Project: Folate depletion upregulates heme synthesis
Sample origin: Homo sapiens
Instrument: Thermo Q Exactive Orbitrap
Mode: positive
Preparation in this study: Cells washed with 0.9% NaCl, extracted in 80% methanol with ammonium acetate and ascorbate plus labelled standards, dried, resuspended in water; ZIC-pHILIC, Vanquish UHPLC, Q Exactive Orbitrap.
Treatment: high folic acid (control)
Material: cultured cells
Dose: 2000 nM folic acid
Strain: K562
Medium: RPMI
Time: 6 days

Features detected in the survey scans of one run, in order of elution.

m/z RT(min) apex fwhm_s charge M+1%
251.070 9.38 4.3e5 13 - -
419.316 9.38 4.2e5 49 - -
176.103 9.38 3.8e5 11 - -
74.024 9.38 3.8e5 11 - -
228.051 9.38 3.6e5 13 - -
88.039 9.38 3.6e5 11 - -
177.025 9.38 3.1e5 9 - -
172.061 9.38 3.1e5 11 - -
199.181 9.38 3.0e5 41 - -
212.035 9.38 2.7e5 9 - -
134.045 9.38 2.6e5 6 - -
336.087 9.38 2.4e5 11 - -
331.002 9.38 2.1e5 17 - -
315.175 9.38 1.9e5 15 - -
228.232 9.38 1.8e5 11 - -
194.118 9.38 1.8e5 15 - -
134.058 9.38 1.7e5 9 - -
304.114 9.38 1.6e5 9 - -
186.160 9.38 1.6e5 15 - -
374.084 9.38 1.4e5 11 - -
277.103 9.41 8.3e5 13 - -
412.139 9.41 5.6e5 11 - -
228.196 9.41 3.4e5 21 - -
478.092 9.41 2.6e5 9 - -
268.103 9.41 2.1e5 11 - -
238.092 9.41 1.8e5 9 - -
72.045 9.41 1.8e5 11 - -
201.087 9.41 1.5e5 17 - -
119.086 9.41 1.4e5 11 - -
136.061 9.45 1.4e6 15 - -
346.047 9.45 1.4e6 17 - -
299.124 9.45 4.5e5 11 - -
659.139 9.45 4.4e5 13 - -
162.088 9.45 4.1e5 13 - -
361.172 9.45 3.1e5 13 - -
362.187 9.45 2.7e5 11 - -
200.165 9.45 1.8e5 9 - -
420.319 9.45 1.5e5 9 - -
276.072 9.45 1.3e5 9 - -
116.017 9.48 2.5e5 11 - -
272.088 9.48 2.0e5 9 - -
361.076 9.48 1.4e5 9 - -
148.061 9.52 1.4e6 6 - -
162.022 9.52 1.3e6 13 - -
346.038 9.52 1.2e6 13 - -
637.158 9.52 9.0e5 15 - -
653.122 9.52 7.0e5 15 1 27
291.065 9.52 6.7e5 13 - -
290.081 9.52 5.2e5 11 - -
76.020 9.52 4.5e5 11 - -
519.179 9.52 4.4e5 11 - -
88.048 9.52 3.8e5 13 - -
87.064 9.52 3.0e5 11 - -
114.066 9.52 2.7e5 13 - -
761.587 9.52 2.4e5 17 - -
786.599 9.52 2.3e5 13 - -
185.092 9.52 2.2e5 19 - -
120.045 9.52 1.8e5 11 - -
245.077 9.52 1.8e5 13 - -
370.004 9.52 1.5e5 8 - -
333.176 9.56 7.7e5 11 - -
142.032 9.56 7.3e5 13 - -
245.059 9.56 6.8e5 13 - -
77.022 9.56 4.1e5 13 - -
214.091 9.56 3.8e5 19 - -
186.040 9.56 3.2e5 21 - -
144.012 9.56 3.2e5 8 - -
391.194 9.56 3.1e5 8 - -
330.061 9.56 2.2e5 8 - -
161.096 9.56 1.8e5 19 - -
272.172 9.56 1.4e5 11 - -
308.128 9.57 9.7e5 12 - -
120.066 9.59 1.4e6 11 - -
298.097 9.59 1.2e6 15 - -
146.165 9.59 1.1e6 41 - -
252.108 9.59 9.4e5 8 - -
250.093 9.59 7.5e5 11 - -
175.072 9.59 3.3e5 8 - -
384.116 9.59 2.9e5 8 - -
234.062 9.59 2.9e5 11 - -
130.159 9.59 1.3e5 11 - -
162.076 9.63 4.4e5 15 - -
513.140 9.66 1.6e6 11 - -
306.082 9.66 6.6e5 21 - -
198.053 9.70 1.3e6 11 - -
227.034 9.70 7.7e5 13 - -
131.034 9.70 6.8e5 15 - -
421.111 9.70 5.7e5 13 - -
71.073 9.70 5.6e5 15 - -
148.067 9.73 1.3e6 13 - -
166.063 9.73 1.0e6 19 - -
186.007 9.73 8.1e5 15 - -
582.211 9.73 7.2e5 13 - -
333.060 9.73 7.1e5 11 - -
369.074 9.77 4.4e5 13 - -
80.974 9.80 2.5e5 13 - -
395.162 9.84 1.0e6 21 - -
222.029 9.84 6.8e5 17 - -
428.109 9.84 5.6e5 11 - -
136.061 9.88 6.4e5 15 - -
351.041 9.88 2.5e5 11 - -
74.024 9.91 1.3e6 11 - -
378.069 9.91 4.2e5 9 - -
188.176 9.91 3.5e5 45 - -
213.018 9.91 3.2e5 9 - -
86.060 9.91 2.9e5 26 - -
332.562 9.91 2.5e5 13 - -
124.087 9.91 2.2e5 314 - -
129.139 9.91 2.0e5 13 - -
173.021 9.95 1.5e6 11 - -
219.098 9.95 3.7e5 28 - -
464.097 9.95 2.2e5 13 - -
179.107 9.95 1.5e5 65 - -
340.028 9.98 4.0e5 32 - -
264.055 9.98 2.6e5 26 - -
611.100 9.98 2.4e5 19 - -
279.686 9.98 2.0e5 11 - -
278.087 9.98 1.4e5 9 - -
271.104 10.02 4.3e5 13 - -
450.019 10.02 2.8e5 13 - -
288.071 10.02 2.8e5 13 - -
114.066 10.02 2.7e5 17 - -
263.088 10.02 2.3e5 13 - -
315.175 10.02 2.2e5 318 - -
450.005 10.02 1.5e5 13 - -
489.115 10.05 1.1e6 15 1 18
250.092 10.05 8.3e5 13 - -
522.137 10.05 8.1e5 13 - -
200.056 10.05 6.3e5 19 - -
227.223 10.05 5.7e5 39 - -
760.585 10.05 3.4e5 32 - -
348.070 10.05 3.1e5 24 - -
361.052 10.05 2.4e5 13 - -
192.033 10.05 2.1e5 9 - -
119.090 10.05 1.8e5 13 - -
104.079 10.05 1.5e5 9 - -
117.066 10.05 1.4e5 19 - -
100.039 10.05 1.3e5 9 - -
109.101 10.05 1.2e5 11 - -
277.151 10.09 3.2e5 13 - -
178.071 10.09 2.9e5 17 - -
428.180 10.09 2.3e5 11 - -
277.103 10.09 1.3e5 9 - -
184.041 10.09 1.2e5 11 - -
630.071 10.13 1.1e6 19 1 20
300.084 10.13 7.8e5 13 - -
315.059 10.13 6.4e5 13 - -
773.153 10.13 5.9e5 15 1 25
205.082 10.13 5.3e5 17 - -
215.017 10.13 4.3e5 13 - -
476.098 10.13 3.8e5 15 - -
202.107 10.13 3.4e5 11 - -
757.089 10.13 3.0e5 17 - -
116.071 10.13 2.9e5 63 - -
104.135 10.13 2.7e5 19 - -
625.115 10.13 2.6e5 11 - -
280.067 10.13 2.4e5 19 - -
791.154 10.13 2.3e5 15 - -
259.093 10.13 2.2e5 17 - -
761.588 10.13 2.1e5 24 - -
210.061 10.13 2.1e5 9 - -
291.083 10.13 2.0e5 15 - -
325.043 10.13 2.0e5 11 - -
755.141 10.13 1.9e5 11 - -
788.615 10.13 1.1e5 9 - -
210.040 10.16 1.4e6 15 1 16
405.010 10.16 1.2e6 15 - -
259.114 10.16 8.0e5 13 - -
144.066 10.16 7.7e5 15 - -
422.037 10.16 7.2e5 15 - -
215.067 10.16 6.6e5 19 - -
309.129 10.16 6.0e5 9 - -
168.066 10.16 5.3e5 13 - -
129.066 10.16 4.8e5 11 - -
220.082 10.16 4.3e5 11 - -
646.037 10.16 3.9e5 15 - -
106.111 10.16 3.7e5 19 - -
274.092 10.16 3.5e5 13 - -
167.069 10.16 2.6e5 19 - -
245.077 10.16 2.5e5 22 - -
132.077 10.16 2.4e5 11 - -
148.080 10.16 2.3e5 30 - -
139.059 10.16 2.2e5 11 - -
310.113 10.16 2.2e5 17 - -
126.055 10.16 1.9e5 13 - -
572.068 10.16 1.9e5 9 - -
426.992 10.16 1.5e5 9 - -
184.052 10.16 1.5e5 9 - -
224.077 10.16 1.4e5 11 - -
90.055 10.16 1.3e5 11 - -
164.035 10.16 1.1e5 11 - -
227.055 10.16 1.1e5 13 - -
324.059 10.20 1.3e6 13 1 11
615.155 10.20 1.1e6 13 1 19
216.051 10.20 7.4e5 19 - -
112.051 10.20 3.9e5 17 - -
171.006 10.20 3.0e5 15 - -
709.663 10.20 2.4e5 15 - -
292.103 10.20 2.2e5 15 - -
209.032 10.20 1.8e5 7 - -
